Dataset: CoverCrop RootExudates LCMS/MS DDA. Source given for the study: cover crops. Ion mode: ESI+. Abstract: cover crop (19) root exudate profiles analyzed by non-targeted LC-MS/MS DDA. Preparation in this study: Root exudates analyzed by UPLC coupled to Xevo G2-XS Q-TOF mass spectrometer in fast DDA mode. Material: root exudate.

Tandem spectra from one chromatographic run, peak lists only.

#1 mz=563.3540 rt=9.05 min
mz,intensity
81.072,397
121.031,385
137.052,397
207.093,217
209.117,241
209.987,217
234.152,217
236.139,241
272.153,229
327.153,241
329.212,445
334.746,337
351.211,241
355.951,217
359.182,241
367.168,313
419.216,421
421.258,999
427.070,506
435.263,301
458.278,602
464.957,289
476.183,253
481.116,277
517.100,554
517.278,573
545.653,361
546.165,361

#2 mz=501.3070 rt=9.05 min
mz,intensity
181.921,56
185.101,80
188.048,54
206.043,443
206.053,553
206.063,79
235.175,58
271.244,49
275.161,54
296.293,999
296.305,288
297.309,616
317.161,49
341.350,113
358.352,60
363.337,267
364.333,65
364.349,148
378.101,56
379.113,505
379.172,100
383.129,69
391.278,54
419.089,61
419.100,126
436.074,54
441.245,96
470.155,54

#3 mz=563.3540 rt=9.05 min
mz,intensity
103.038,351
121.098,351
129.072,526
245.139,508
264.204,807
297.125,386
297.239,368
318.110,631
324.148,386
336.205,421
341.354,631
343.222,368
355.134,999
355.216,701
368.038,579
370.244,351
399.286,438
408.244,421
409.177,614
461.059,403
476.164,403
481.114,491
485.250,649
517.236,368
517.330,876
546.431,386
554.081,456
555.857,421

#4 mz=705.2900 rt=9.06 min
mz,intensity
181.092,36
183.042,24
194.146,23
203.160,23
207.069,19
219.126,32
222.088,19
226.138,42
289.182,25
343.149,20
362.195,20
367.153,27
386.262,19
392.945,39
408.233,24
421.436,35
429.128,20
439.222,38
483.091,20
514.288,23
517.107,39
520.105,25
537.094,41
552.768,22
576.396,21
609.243,28
617.075,20
705.297,999

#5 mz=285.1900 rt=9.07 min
mz,intensity
60.995,362
81.069,220
93.070,251
107.088,315
109.097,369
119.085,535
160.077,228
161.086,401
162.091,999
163.147,543
174.949,260
186.142,236
187.143,307
188.088,315
191.148,472
199.149,307
204.046,346
207.129,330
211.155,275
215.179,267
216.141,228
225.208,315
239.084,881
243.174,448
243.197,315
253.113,724
267.195,562
268.134,663

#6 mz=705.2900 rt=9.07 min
mz,intensity
239.182,413
242.842,362
318.012,517
349.161,362
367.171,672
369.143,465
375.092,379
383.138,362
402.124,413
445.190,379
450.161,362
455.214,413
489.884,465
493.239,706
497.154,500
503.939,999
506.301,362
508.190,706
537.116,861
573.266,689
574.338,654
594.055,569
598.301,430
626.803,569
665.353,465
665.400,500
671.314,569
684.417,430

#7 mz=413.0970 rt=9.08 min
mz,intensity
149.024,583
150.027,35
189.053,244
189.067,35
190.062,29
207.071,101
297.041,999
298.044,45
298.055,62
313.212,29
355.067,33
355.086,209
356.091,27
373.200,23

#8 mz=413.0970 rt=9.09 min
mz,intensity
104.055,23
105.030,21
121.027,21
133.031,25
133.106,24
143.054,46
149.025,999
150.029,76
181.090,22
183.127,32
189.053,251
190.060,68
207.062,225
229.110,40
256.272,32
290.221,55
297.040,987
298.044,185
332.105,23
339.080,26
355.085,424
356.093,62
358.213,31
367.192,29
367.308,21
372.221,39
372.267,56
373.227,21

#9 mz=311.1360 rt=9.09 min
mz,intensity
84.964,49
85.037,52
107.093,59
173.124,49
191.140,82
193.094,78
194.124,51
195.116,134
207.079,78
208.092,142
213.142,88
222.110,189
223.111,909
224.115,198
225.135,75
237.126,204
237.171,66
250.136,123
253.084,51
254.140,53
265.160,999
266.158,83
266.172,87
270.210,109
276.177,60
282.099,70
283.172,216
294.193,61

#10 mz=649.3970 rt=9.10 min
mz,intensity
105.036,345
143.038,327
150.025,382
166.092,690
183.021,654
186.126,418
254.169,345
256.176,345
268.077,345
301.065,327
327.221,345
337.163,327
339.210,327
373.210,363
384.219,999
421.135,382
430.793,363
450.823,454
453.123,836
524.122,418
524.308,418
539.181,363
587.326,817
588.212,363
596.719,382
601.858,490
610.319,490
613.231,363

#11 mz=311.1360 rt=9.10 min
mz,intensity
171.131,54
179.098,55
191.145,85
195.120,59
197.098,54
209.088,46
209.104,61
210.097,40
210.121,52
221.085,47
222.093,103
222.104,341
222.116,131
223.112,999
224.104,48
225.127,140
237.131,67
240.127,46
250.134,112
250.144,48
251.169,46
260.154,47
265.155,471
265.166,473
266.166,192
270.244,39
283.161,40
283.176,102

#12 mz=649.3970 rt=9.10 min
mz,intensity
243.180,500
290.055,384
323.096,999
330.859,384
367.166,480
380.289,999
387.254,384
424.417,538
427.212,404
441.358,404
443.032,461
449.249,461
453.087,461
457.334,749
465.052,461
479.849,692
483.295,557
492.121,404
525.081,538
527.956,384
575.306,384
591.091,384
601.822,634
604.333,384
608.278,442
613.249,423
632.451,634
632.862,384

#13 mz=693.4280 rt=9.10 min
mz,intensity
214.965,260
263.088,662
275.849,350
279.133,285
305.232,260
338.182,324
368.147,234
390.742,285
392.082,260
400.206,311
439.238,415
445.111,467
453.124,247
454.111,311
477.124,273
482.656,273
495.459,311
517.310,260
519.225,298
541.348,298
574.313,376
590.467,273
601.846,234
618.344,234
632.260,999
635.341,260
645.427,402
653.340,260

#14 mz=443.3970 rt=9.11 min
mz,intensity
127.081,26
183.068,27
183.084,24
192.105,22
192.955,46
193.953,30
232.208,25
261.143,41
324.327,999
324.356,24
325.327,181
358.162,24
361.134,237
361.151,46
362.141,40
371.183,22
403.189,26

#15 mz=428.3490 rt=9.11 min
mz,intensity
85.043,68
94.995,28
106.071,28
115.000,25
120.090,28
120.970,42
131.106,29
133.108,28
151.112,24
157.072,30
163.113,30
176.147,32
233.146,39
251.003,28
258.159,25
261.223,34
267.133,25
300.887,30
309.279,999
310.283,257
322.158,29
327.051,44
345.163,53
347.169,25
363.210,28
365.134,29
365.216,46
410.352,28

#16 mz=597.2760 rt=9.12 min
mz,intensity
80.039,274
147.066,178
171.085,212
207.148,171
210.081,265
210.089,999
210.103,254
211.099,371
247.154,185
247.311,171
309.129,603
309.181,206
316.264,164
350.164,171
356.058,274
359.131,164
367.155,286
367.262,164
425.109,247
473.060,260
475.816,212
510.183,185
534.167,185
552.354,411
553.157,185
555.279,164
556.257,267
557.205,171

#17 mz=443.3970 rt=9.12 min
mz,intensity
131.079,86
133.069,68
137.136,89
139.073,89
171.004,74
192.957,207
202.109,97
213.102,83
234.994,89
273.061,86
276.152,100
315.122,65
324.316,602
324.332,999
325.335,145
326.282,77
339.262,62
341.020,62
347.199,124
361.137,587
361.154,220
362.162,296
364.134,62
372.327,80
385.099,62
385.862,62
402.217,74
403.211,124

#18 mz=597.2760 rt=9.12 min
mz,intensity
110.033,149
131.058,193
172.105,149
193.089,149
210.077,386
210.086,999
221.116,205
245.145,137
294.223,243
300.874,149
301.130,162
309.130,156
311.148,243
311.167,691
313.244,224
373.238,174
379.302,181
381.109,156
416.210,205
469.269,243
499.204,261
551.270,162
556.346,168
569.317,162
574.658,149
574.680,311
585.317,243
594.791,156

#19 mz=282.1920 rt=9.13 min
mz,intensity
58.071,388
65.047,984
79.053,999
98.104,984
101.039,373
107.084,566
109.098,358
135.119,566
153.096,358
155.082,686
164.105,373
180.081,373
180.099,641
184.094,417
187.977,358
199.118,984
211.146,492
222.130,626
224.158,641
226.176,388
231.212,358
238.159,641
240.140,384
240.158,373
249.000,447
264.169,552
265.172,417
268.133,537

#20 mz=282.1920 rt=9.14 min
mz,intensity
79.055,344
102.097,392
109.104,408
111.019,208
134.095,326
134.101,999
137.098,216
147.122,481
163.152,400
164.148,296
194.114,208
200.100,192
209.131,441
210.131,192
212.105,264
218.103,272
223.145,200
238.124,280
239.169,192
240.074,200
240.238,216
249.078,208
252.155,192
252.181,366
264.168,312
265.175,376
267.030,232
268.127,224

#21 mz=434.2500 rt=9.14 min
mz,intensity
112.898,119
140.969,57
147.119,102
163.146,83
173.103,60
191.135,110
191.144,119
211.915,45
219.134,224
219.143,220
220.148,52
223.184,83
227.073,90
229.125,67
230.164,46
248.124,69
251.167,704
252.171,124
253.131,50
279.161,999
284.147,109
293.186,165
294.169,72
311.197,207
372.192,46
377.229,62
389.281,57
398.242,46

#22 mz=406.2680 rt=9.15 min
mz,intensity
86.057,605
135.084,817
164.059,999
181.035,727
182.014,605
183.043,999
184.116,636
187.117,636
209.085,757
220.108,605
234.160,605
241.185,817
258.218,636
261.159,636
276.192,605
288.856,666
291.170,727
300.154,696
318.139,612
319.195,666
347.178,636
347.679,636
365.161,727
365.243,939
366.175,999
366.218,666
366.245,817
370.245,878

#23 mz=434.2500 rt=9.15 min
mz,intensity
107.971,70
115.089,101
132.995,65
135.936,72
141.129,65
191.146,319
191.159,148
209.110,98
219.140,491
229.124,145
230.127,67
251.163,310
251.173,471
252.175,207
265.175,92
265.182,196
277.153,80
279.159,999
279.176,132
280.164,143
281.136,67
283.185,104
297.209,70
319.222,91
321.215,78
393.089,93
393.182,122
393.234,75

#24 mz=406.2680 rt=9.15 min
mz,intensity
100.964,513
137.050,702
165.116,621
169.102,486
203.051,567
222.903,540
235.141,513
240.263,486
249.059,594
250.175,540
264.087,486
281.142,486
283.200,486
292.104,756
301.861,540
305.187,513
319.172,540
323.906,567
333.214,513
345.164,567
347.126,621
348.212,756
360.163,567
361.236,999
365.109,945
366.117,540
366.216,540
398.180,891

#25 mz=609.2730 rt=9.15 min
mz,intensity
89.057,735
144.077,377
207.067,641
268.086,377
310.181,490
312.169,415
322.151,980
331.145,377
337.249,622
339.134,679
344.188,377
358.143,453
361.979,509
380.193,622
381.110,377
399.184,622
442.146,980
446.182,415
465.245,471
487.223,999
511.258,490
528.933,565
548.358,453
550.294,377
564.193,453
576.030,471
590.016,453
592.382,377

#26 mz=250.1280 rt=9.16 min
mz,intensity
81.038,85
81.075,102
91.057,52
93.068,61
93.074,145
105.080,74
107.087,49
111.088,92
119.083,75
130.074,79
133.102,60
134.074,80
143.084,62
152.114,52
157.044,92
166.079,99
169.008,91
181.102,75
191.139,58
195.116,51
208.112,384
220.109,62
220.124,94
221.121,999
223.111,62
232.155,57
235.129,51
235.137,72

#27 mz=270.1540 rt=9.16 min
mz,intensity
69.069,281
111.050,109
123.117,96
133.079,126
145.062,162
165.162,119
171.103,148
171.111,133
172.082,96
172.117,169
183.097,119
187.118,179
195.120,96
196.116,198
197.147,265
198.127,129
200.106,867
201.113,123
207.210,162
208.112,159
209.126,205
214.117,287
214.126,404
226.118,278
227.127,126
241.085,232
252.176,999
257.100,229

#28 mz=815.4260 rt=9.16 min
mz,intensity
372.213,134
412.154,97
445.068,39
463.236,50
517.311,39
544.253,39
576.842,37
577.958,43
630.825,45
641.127,50
641.916,56
642.170,37
645.048,43
659.167,41
694.419,76
706.911,64
713.806,37
714.922,37
728.903,39
734.949,43
776.007,54
782.401,41
797.449,72
815.433,999

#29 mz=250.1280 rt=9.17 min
mz,intensity
81.036,171
98.064,74
107.089,180
118.078,55
119.084,90
126.127,90
131.085,119
149.140,85
155.086,52
159.094,62
169.020,66
170.105,59
173.136,114
177.174,90
193.101,59
206.103,190
208.114,327
221.041,58
221.050,127
221.127,999
222.127,173
223.117,55
234.122,116
234.138,142
234.148,55
235.065,74
235.130,127
235.139,93

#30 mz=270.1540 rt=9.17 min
mz,intensity
79.062,98
83.089,158
91.021,100
95.084,153
107.088,95
117.068,74
123.014,174
131.043,103
133.994,166
149.087,74
155.085,71
161.101,98
173.083,90
173.168,82
174.073,71
179.187,98
198.123,108
200.113,531
201.124,95
212.155,138
214.122,999
224.147,145
226.124,211
228.091,251
228.139,237
252.178,385
253.180,100
255.169,74

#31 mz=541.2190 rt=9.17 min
mz,intensity
95.083,71
107.052,56
107.969,68
126.011,308
139.015,110
151.147,59
154.045,62
177.112,71
217.040,56
219.171,80
226.063,999
251.048,95
262.217,59
318.198,68
319.234,62
321.029,62
325.108,98
331.202,107
337.185,65
380.325,74
382.208,86
384.382,62
411.697,86
434.151,68
439.196,71
445.923,65
484.912,83
541.224,68

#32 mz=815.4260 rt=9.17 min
mz,intensity
225.079,40
273.127,81
284.212,40
308.164,40
308.225,48
358.166,53
389.233,57
499.194,55
506.335,42
643.842,48
644.651,44
655.336,44
688.273,37
700.352,39
723.929,35
727.738,42
731.175,42
733.965,37
734.986,35
775.007,39
777.382,39
788.069,68
792.956,39
793.747,39
796.770,37
799.377,51
810.930,44
815.432,999

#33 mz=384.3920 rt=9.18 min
mz,intensity
119.079,24
135.118,26
159.121,63
163.086,42
165.093,24
173.138,64
191.145,58
196.979,25
201.094,28
212.055,39
219.127,57
219.143,36
227.159,28
229.124,30
231.068,25
279.159,37
288.908,33
310.181,33
328.822,26
333.292,31
341.260,56
343.129,44
343.226,999
344.215,44
344.234,242
356.305,57
368.167,28
370.052,25

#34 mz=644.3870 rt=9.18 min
mz,intensity
139.911,552
165.095,894
211.002,894
253.101,684
287.166,526
291.096,579
301.087,552
312.063,605
312.222,526
313.081,579
320.253,789
325.239,894
359.219,999
365.204,710
386.121,631
390.972,552
415.200,736
442.010,526
479.269,526
512.989,710
567.428,973
585.228,894
599.328,789
603.940,526
608.356,631
609.295,552
610.331,552
627.036,552

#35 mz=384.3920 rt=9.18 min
mz,intensity
86.100,32
105.073,36
107.085,38
135.113,59
137.137,35
138.134,33
173.086,59
173.136,41
176.118,41
190.096,36
192.135,56
205.163,45
208.104,77
243.849,33
255.202,32
257.889,39
260.919,32
281.174,32
283.208,38
297.127,35
301.174,39
320.182,65
327.195,41
343.192,35
343.226,999
344.229,431
366.311,38
366.334,35

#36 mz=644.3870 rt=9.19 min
mz,intensity
89.063,466
113.108,933
139.907,599
143.039,422
156.039,577
166.088,488
177.113,466
186.123,422
204.132,577
219.068,910
240.134,511
269.927,444
283.180,999
351.193,555
365.173,466
366.136,466
367.238,688
386.082,599
391.171,599
399.229,444
410.245,555
423.124,444
425.141,821
473.297,821
515.321,466
601.383,977
609.406,444
626.264,599

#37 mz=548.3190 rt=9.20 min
mz,intensity
158.092,312
161.094,375
165.127,312
166.086,421
221.086,999
259.091,359
314.157,796
339.121,312
339.131,328
358.317,375
361.127,531
378.739,312
379.209,328
379.246,468
389.248,421
391.110,343
398.209,780
422.147,390
424.813,546
446.186,515
462.180,390
481.150,375
486.227,390
505.354,500
507.046,484
507.317,468
513.308,328
531.260,453

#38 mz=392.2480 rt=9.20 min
mz,intensity
69.068,352
125.029,529
139.040,367
161.094,309
164.930,309
182.125,573
191.117,323
194.134,382
199.116,500
209.114,323
210.126,309
219.120,397
233.143,352
237.116,999
265.179,323
276.156,485
279.198,338
294.131,441
304.271,587
310.186,970
322.184,426
333.192,793
335.177,382
336.216,309
347.177,382
356.280,352
358.220,485
360.156,367

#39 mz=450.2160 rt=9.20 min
mz,intensity
114.094,378
118.062,363
137.056,363
153.126,288
158.095,318
160.099,409
163.088,424
174.049,273
235.138,318
266.041,378
269.205,273
285.154,394
287.193,409
315.203,394
337.203,303
366.161,318
369.089,333
369.102,318
369.153,999
369.171,787
379.170,303
405.238,605
410.204,318
415.229,318
422.235,560
423.213,394
433.226,318
445.198,318

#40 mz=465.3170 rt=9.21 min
mz,intensity
142.947,51
198.198,48
231.194,29
236.060,28
245.091,32
263.173,41
281.177,165
281.191,62
306.198,48
309.297,67
310.280,45
339.163,44
340.223,33
379.194,44
385.082,28
402.128,29
405.269,46
405.297,49
405.315,102
406.310,65
408.206,43
418.337,999
418.355,381
419.317,28
419.346,376
421.182,45
428.183,104
465.319,48

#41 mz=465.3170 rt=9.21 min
mz,intensity
85.048,64
114.055,70
173.105,58
186.173,29
186.927,29
205.109,54
274.847,69
281.173,56
281.198,78
284.142,49
291.201,52
295.165,61
300.028,35
300.194,37
342.954,37
347.269,38
348.301,35
385.105,81
385.146,76
406.302,53
406.332,56
418.340,999
419.276,37
419.341,320
427.218,50
431.342,31
438.101,48
465.317,36

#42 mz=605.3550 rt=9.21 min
mz,intensity
119.081,211
198.085,195
213.017,544
249.200,333
277.125,179
283.841,195
307.185,179
341.171,300
367.097,211
373.199,187
377.241,560
383.266,260
395.218,219
401.185,244
405.212,244
405.235,447
419.202,211
421.995,292
433.232,569
436.250,544
438.264,203
447.250,252
465.242,999
480.206,203
505.773,195
557.339,357
565.265,373
571.323,300

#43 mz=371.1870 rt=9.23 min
mz,intensity
121.096,274
135.088,246
145.070,383
152.959,246
159.120,274
161.133,274
176.041,739
180.070,287
192.152,657
203.119,780
209.135,260
210.880,410
225.072,274
227.040,301
231.088,452
239.093,342
251.171,274
265.179,329
267.164,260
273.071,356
280.156,260
283.262,999
289.156,301
295.060,329
301.177,301
326.064,342
330.024,397
331.222,684

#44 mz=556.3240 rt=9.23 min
mz,intensity
99.049,999
154.090,264
193.107,245
217.111,333
221.154,215
240.099,362
250.110,196
254.102,284
287.154,206
301.178,235
311.193,215
317.204,245
327.189,196
341.185,333
346.224,333
348.137,431
355.186,215
358.265,666
389.108,245
402.784,421
405.235,206
440.262,284
442.253,392
443.369,206
458.329,235
502.288,235
511.277,392
539.281,264

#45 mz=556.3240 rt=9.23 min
mz,intensity
91.052,132
109.101,144
130.051,276
181.048,157
190.150,125
194.088,157
219.077,169
245.156,125
311.205,157
313.223,220
359.102,138
359.150,157
377.245,188
383.169,132
386.999,220
392.752,163
393.206,144
393.962,138
405.242,263
406.218,125
415.036,125
458.171,125
476.719,163
517.107,195
521.365,132
525.256,132
526.295,176
556.323,999

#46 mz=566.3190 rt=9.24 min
mz,intensity
89.066,666
133.092,607
149.061,862
153.057,529
230.937,392
271.212,451
284.110,392
289.116,725
328.149,411
337.187,509
345.241,392
362.197,470
371.223,646
414.348,470
415.025,372
436.343,392
468.081,431
469.151,392
479.122,490
481.187,392
499.243,411
508.383,431
520.294,372
524.194,999
526.265,392
531.280,392
540.165,372
549.478,666

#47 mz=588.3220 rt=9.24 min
mz,intensity
83.088,333
111.070,278
123.118,305
193.150,652
225.078,347
238.148,347
251.976,430
269.082,278
278.185,374
279.237,652
289.072,374
293.214,278
303.132,999
307.046,388
358.324,486
377.132,278
382.163,361
407.924,333
415.889,291
423.215,291
443.023,347
456.026,319
459.209,305
476.326,444
501.054,291
529.389,278
543.339,361
560.550,402

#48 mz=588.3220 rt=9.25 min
mz,intensity
105.060,423
133.078,423
149.106,592
159.076,634
199.097,549
208.026,444
234.145,402
255.058,423
277.121,444
280.996,402
299.007,423
303.202,423
308.177,465
312.181,423
343.228,423
354.203,423
355.179,613
363.109,423
423.748,549
425.123,423
432.221,613
506.006,507
506.317,528
522.611,486
533.407,655
547.273,592
552.121,423
588.314,999

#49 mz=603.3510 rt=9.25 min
mz,intensity
149.102,999
151.041,333
207.164,333
223.127,444
251.147,463
253.117,481
270.133,333
277.183,370
283.183,703
311.073,333
325.145,389
325.223,370
326.126,352
353.329,444
357.126,370
362.230,426
435.145,352
436.027,537
467.201,370
475.068,370
478.274,610
503.181,444
517.282,370
544.510,407
545.256,370
557.157,370
569.368,370
579.712,444

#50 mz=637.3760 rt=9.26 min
mz,intensity
185.110,400
240.229,400
261.045,433
295.814,383
325.136,333
341.264,749
363.157,400
410.298,549
436.247,366
438.163,366
453.096,450
455.296,733
477.232,400
492.245,350
498.320,549
511.413,999
514.060,400
514.688,500
532.743,366
593.029,450
597.077,483
597.346,666
602.318,400
605.268,416
620.010,383
622.803,383
627.022,599
628.874,333

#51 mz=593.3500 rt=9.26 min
mz,intensity
155.098,480
163.109,500
232.143,419
237.086,419
254.128,360
279.174,379
292.970,460
295.092,480
302.074,399
357.152,360
358.974,679
386.322,360
390.130,379
403.167,480
440.237,999
448.003,759
457.254,399
461.274,379
469.213,460
482.087,379
511.168,379
512.042,419
549.337,500
552.292,519
552.316,480
553.185,399
553.286,460
578.668,719
